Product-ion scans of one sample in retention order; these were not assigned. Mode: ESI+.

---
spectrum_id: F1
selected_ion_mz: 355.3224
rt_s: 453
Mz: [331.305,355.320,313.289,332.307,147.086,349.319,99.063,113.080,314.298,333.300,95.016,79.024,129.074,117.078,131.093,145.107,231.185,353.271,85.102,295.271,75.025,177.128,135.086,245.188,330.699,339.334,121.065,351.303]
int: [100,28,27,14,12,10,9,8,7,7,6,6,6,6,5,5,4,4,4,3,3,3,3,3,3,3,3,3]

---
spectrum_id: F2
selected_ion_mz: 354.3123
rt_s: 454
Mz: [331.302,313.289,332.307,349.309,95.015,333.301,117.075,329.284,295.275,93.039,147.087,131.086,75.028,97.042,335.173,94.038,352.309,329.987,99.064,128.147,226.956,314.297]
int: [100,19,18,8,5,5,4,4,4,3,3,3,3,3,2,2,2,2,2,2,2,2]

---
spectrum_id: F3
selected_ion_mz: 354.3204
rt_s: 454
Mz: [331.300,354.318,313.290,332.304,349.305,95.014,333.295,181.133,350.309,129.072,229.147,117.071,295.279,81.069,111.046,146.102,123.080,235.217,231.131,89.038,220.160,147.083,93.035,96.016,139.148,336.304,314.299,321.820]
int: [100,75,23,23,14,8,8,5,5,5,5,5,4,4,4,4,4,4,4,4,4,4,3,3,3,3,3,3]

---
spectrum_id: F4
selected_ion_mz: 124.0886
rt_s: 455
Mz: [124.086,116.969]
int: [100,1]

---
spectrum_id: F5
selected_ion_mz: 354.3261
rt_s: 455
Mz: [331.301,332.307,313.293,117.072,349.313,147.085,131.086,333.296,314.289,99.060,251.270,95.015,350.310,181.193,133.101,181.081,77.004,132.091,195.142,156.125,120.053,230.141,97.101,210.176,145.105,165.092,309.264,149.064]
int: [100,22,15,8,7,5,5,5,4,4,4,3,3,3,3,3,3,3,2,2,2,2,2,2,2,2,2,2]

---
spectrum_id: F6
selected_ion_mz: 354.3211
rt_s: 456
Mz: [354.319,331.302,332.305,313.291,349.313,314.296,333.304,295.284,80.948,95.018,101.040,103.059,118.080,85.048,117.072,118.032,131.090,99.061,230.141,145.106,245.226,336.950,146.861,350.308]
int: [100,94,33,23,12,12,4,3,3,3,3,3,3,3,3,3,3,2,2,2,2,2,2,2]

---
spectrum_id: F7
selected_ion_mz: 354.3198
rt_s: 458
Mz: [354.318,331.302,332.305,313.290,349.309,95.016,314.295,131.091,77.004,97.048,117.073,350.308,99.063,147.083,113.077,102.042,138.069,101.037,177.128,350.342,232.222,147.125,311.287,145.099,331.920,100.058,167.109,291.017]
int: [100,94,33,23,19,10,9,7,6,6,6,5,5,5,3,3,3,3,3,3,3,3,3,3,3,3,2,2]

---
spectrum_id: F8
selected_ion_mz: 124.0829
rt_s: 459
Mz: [124.088,124.035,123.094,124.471]
int: [100,16,7,1]

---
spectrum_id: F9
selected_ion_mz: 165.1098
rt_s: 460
Mz: [124.087,165.108,148.091]
int: [100,81,33]

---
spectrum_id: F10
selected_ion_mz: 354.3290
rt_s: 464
Mz: [331.301,349.307,313.292,332.303,314.291,131.090,315.290,172.118,295.280,77.003,117.074,321.173,153.126,111.065,115.070,145.101,161.097,203.193,309.897,97.101,203.146,148.078,192.150,100.062,219.172,313.253,99.062,117.036]
int: [100,17,16,12,9,8,4,4,4,3,3,3,3,3,3,3,3,3,3,3,3,3,3,3,3,3,2,2]

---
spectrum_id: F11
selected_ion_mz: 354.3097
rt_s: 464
Mz: [331.302,332.302,313.290,349.316,333.306,131.091,147.087,314.293,97.102,148.087,117.070,112.064,99.064,295.280,98.044,133.086,265.175,125.130,191.146,129.070,96.009,257.232,101.058,111.117,329.281,192.150,113.083,266.905]
int: [100,24,22,9,8,6,5,5,5,4,4,4,4,4,3,3,3,3,3,3,3,3,3,3,3,2,2,2]

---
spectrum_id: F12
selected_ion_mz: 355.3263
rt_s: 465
Mz: [331.302,332.300,313.291,314.291,117.071,149.083,131.090,196.103,128.101,296.278,141.162,214.122,145.107,177.138,118.074,304.272,296.141,109.106,353.189,247.204,333.292,125.055,147.085,226.947,99.060,231.143,311.279,100.064]
int: [100,29,18,10,7,6,4,4,4,4,4,4,4,4,4,4,4,4,4,3,3,3,3,3,3,3,3,3]

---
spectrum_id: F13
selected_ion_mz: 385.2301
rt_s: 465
Mz: [385.230,383.197,164.873,271.150,165.070,217.077]
int: [100,26,19,14,13,13]

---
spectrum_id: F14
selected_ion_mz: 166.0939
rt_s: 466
Mz: [124.087,125.079,138.049,82.025,120.085,111.113,83.059]
int: [100,60,45,39,29,28,16]

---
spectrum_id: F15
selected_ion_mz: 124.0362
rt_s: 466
Mz: [124.087,124.037,123.094,124.222]
int: [100,15,8,1]

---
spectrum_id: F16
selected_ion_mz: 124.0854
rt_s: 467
Mz: [124.087,107.088]
int: [100,1]

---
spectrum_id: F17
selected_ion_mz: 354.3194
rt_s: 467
Mz: [331.305,354.321,332.303,313.291,349.315,333.305,131.089,99.062,147.080,350.328,95.015,85.100,141.163,309.914,145.103,296.290,107.050,75.024,168.035,97.048,329.122,168.117,173.140,297.295,111.065,314.305,143.112,229.196]
int: [100,69,15,13,9,8,7,6,6,6,5,5,4,4,4,4,4,4,4,4,3,3,3,3,3,3,3,3]

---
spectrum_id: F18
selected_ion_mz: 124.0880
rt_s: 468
Mz: [124.086,107.059]
int: [100,2]

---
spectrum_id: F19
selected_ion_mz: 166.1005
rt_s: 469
Mz: [166.097,124.087,85.075,126.089,149.083,125.082]
int: [100,23,6,3,3,2]

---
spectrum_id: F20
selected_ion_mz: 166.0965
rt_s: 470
Mz: [166.096,124.087,148.088,80.947]
int: [100,61,12,8]

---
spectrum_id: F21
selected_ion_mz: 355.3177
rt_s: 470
Mz: [331.302,355.320,313.290,332.308,349.315,333.304,131.089,147.084,353.281,115.054,247.208,350.311,314.294,117.073,296.287,111.118,95.014,99.061,315.314,267.250,251.207,98.107,153.107]
int: [100,30,25,22,14,12,7,6,4,4,4,4,4,3,3,3,3,2,2,2,2,2,2]

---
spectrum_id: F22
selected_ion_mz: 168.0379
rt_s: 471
Mz: [168.039,151.009,126.066,108.990]
int: [100,49,23,5]

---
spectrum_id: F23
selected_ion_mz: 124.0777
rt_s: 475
Mz: [124.087,124.035,123.092,124.130]
int: [100,13,7,1]

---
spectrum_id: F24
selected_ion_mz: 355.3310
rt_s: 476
Mz: [331.302,332.303,313.289,333.307,95.016,117.075,314.297,349.312,353.285,141.109,121.065,161.098,125.133,169.139,147.078,79.020,150.096,290.261,131.082,190.060]
int: [100,23,17,11,7,6,6,5,5,4,4,3,3,3,2,2,2,2,2,2]

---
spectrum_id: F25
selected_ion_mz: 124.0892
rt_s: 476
Mz: [124.086,124.036,123.090]
int: [100,14,6]

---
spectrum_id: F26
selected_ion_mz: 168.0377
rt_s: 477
Mz: [168.040,151.012,151.078,152.046,124.087,126.062,138.076,152.004]
int: [100,26,18,16,13,13,12,6]

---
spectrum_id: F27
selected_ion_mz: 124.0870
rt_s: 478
Mz: [124.087,107.051]
int: [100,1]

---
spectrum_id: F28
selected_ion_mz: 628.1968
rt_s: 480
Mz: [371.101,355.070,372.103,299.059,223.064,373.106,315.095,281.053,445.122,374.096,283.027,267.003,430.089,175.920,300.053,233.175,298.067,447.113,563.385,101.060,588.194,241.078,297.082,360.017,360.045,357.067,390.119,356.062]
int: [100,55,46,24,18,16,13,12,10,10,10,9,9,8,8,8,8,8,8,7,7,7,7,7,6,6,6,6]

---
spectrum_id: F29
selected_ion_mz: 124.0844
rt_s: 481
Mz: [124.086,124.037,123.092,123.970]
int: [100,13,5,1]

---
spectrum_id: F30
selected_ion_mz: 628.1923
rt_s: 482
Mz: [371.100,223.062,285.011,373.086,355.067,372.112,225.045,173.012,169.052,281.050,224.065,183.064,286.009,424.853,445.119,137.057,237.113,298.083,321.138,133.018,175.131,195.021,295.103,374.074,283.039,249.061,360.028,446.114]
int: [100,30,28,27,27,23,21,21,19,17,16,15,15,15,14,13,13,13,12,11,11,11,11,11,10,10,10,10]

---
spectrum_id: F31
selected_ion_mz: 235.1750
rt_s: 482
Mz: [86.099,189.114,202.063]
int: [100,63,58]

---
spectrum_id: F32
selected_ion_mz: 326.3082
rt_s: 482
Mz: [285.276,267.267,167.147,89.056,95.090,269.193,286.270,163.092,194.020,283.265,249.243,262.243,204.914,115.074,163.151,247.223,131.108,201.179]
int: [100,40,21,18,16,15,14,13,13,13,12,11,9,7,7,6,5,4]

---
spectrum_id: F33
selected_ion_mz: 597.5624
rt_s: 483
Mz: [597.569,398.131,149.058,267.264,116.074,345.275,177.114,579.563,206.166,346.948,595.549,198.081,233.187,355.273,193.009,220.913,527.825,321.203,379.079]
int: [100,19,18,16,14,13,13,12,12,11,11,11,9,9,8,8,6,5,4]

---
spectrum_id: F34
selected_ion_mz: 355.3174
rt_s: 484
Mz: [331.302,355.318,313.291,332.307,147.087,349.311,117.073,333.299,131.089,107.052,95.019,353.292,143.088,296.284,353.160,205.160,314.290,295.286,181.125,139.149]
int: [100,21,16,16,8,7,6,5,5,4,3,3,3,3,3,3,2,2,2,2]

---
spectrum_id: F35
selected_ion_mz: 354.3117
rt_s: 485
Mz: [331.301,354.315,313.289,332.303,99.062,129.071,333.304,147.084,113.075,123.122,95.017,350.312,205.159,97.052,111.114,135.082,314.307,97.100,272.986,334.317,111.058,167.128,295.124,315.302,131.087,132.091,231.121,294.262]
int: [100,76,19,16,10,10,9,9,8,6,5,5,5,5,5,5,4,4,4,4,4,4,4,4,4,4,4,4]

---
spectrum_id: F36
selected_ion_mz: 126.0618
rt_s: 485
Mz: [126.066,125.079,126.028,126.090,126.107]
int: [100,79,9,8,7]

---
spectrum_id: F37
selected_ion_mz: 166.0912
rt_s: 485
Mz: [124.087,102.970,148.089,84.047]
int: [100,25,24,17]

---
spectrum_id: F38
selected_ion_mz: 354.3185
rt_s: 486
Mz: [331.303,354.318,332.303,313.299,349.312,95.016,121.069,131.086,117.071,314.297,211.044,350.323,101.038,79.022,179.052,123.042,333.293,113.132,93.036,272.149,295.272]
int: [100,74,18,11,10,9,7,5,5,5,4,3,3,3,3,2,2,2,2,2,2]

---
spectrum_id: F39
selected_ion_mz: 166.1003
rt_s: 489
Mz: [166.099,124.086,151.012,125.092,107.048]
int: [100,10,3,3,2]

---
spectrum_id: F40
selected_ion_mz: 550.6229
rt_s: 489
Mz: [550.627,298.340,246.113,184.953,252.129,382.304,212.115,200.862,299.356,548.423,324.336,447.296,179.062,404.264,489.380,546.292]
int: [100,17,9,8,8,8,6,6,6,6,5,5,4,3,3,2]

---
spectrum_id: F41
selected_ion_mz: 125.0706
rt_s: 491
Mz: [84.939]
int: [100]

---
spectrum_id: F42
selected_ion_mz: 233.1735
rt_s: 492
Mz: [217.123,216.124]
int: [100,49]

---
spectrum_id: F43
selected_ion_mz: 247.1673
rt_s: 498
Mz: [124.088,247.163,80.950,166.113,224.969]
int: [100,74,25,19,10]

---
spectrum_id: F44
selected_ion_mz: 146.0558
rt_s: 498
Mz: [104.043,146.057,122.965,133.955,123.963]
int: [100,30,26,26,22]

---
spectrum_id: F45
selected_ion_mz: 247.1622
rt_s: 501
Mz: [124.086,164.121,125.092,124.066,165.111]
int: [100,17,13,9,7]

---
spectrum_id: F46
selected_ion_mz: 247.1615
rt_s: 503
Mz: [124.086,247.165,124.065,109.099,189.113,125.093,204.125,165.114,207.128,206.897]
int: [100,32,11,10,9,8,8,7,6,2]

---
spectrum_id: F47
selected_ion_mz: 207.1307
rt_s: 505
Mz: [166.107,165.116,165.101,124.088,155.050]
int: [100,91,74,64,41]

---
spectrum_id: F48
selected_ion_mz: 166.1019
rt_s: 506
Mz: [124.087,125.085,107.013,148.084,83.063,151.016,125.106,151.004]
int: [100,40,27,24,21,15,15,14]

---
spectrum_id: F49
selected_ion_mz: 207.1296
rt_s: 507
Mz: [165.109,166.104,164.083,150.068,149.058]
int: [100,82,19,15,14]

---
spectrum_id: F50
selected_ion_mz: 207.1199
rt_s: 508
Mz: [165.111,166.097,163.095,149.092,189.098,138.902,124.087]
int: [100,56,32,20,15,14,4]

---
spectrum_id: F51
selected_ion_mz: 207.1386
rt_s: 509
Mz: [165.115,166.097,165.064,150.068]
int: [100,84,48,30]

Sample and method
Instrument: maXis
Run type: blank
Study: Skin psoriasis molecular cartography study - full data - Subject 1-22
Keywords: Skin, Psoriasis
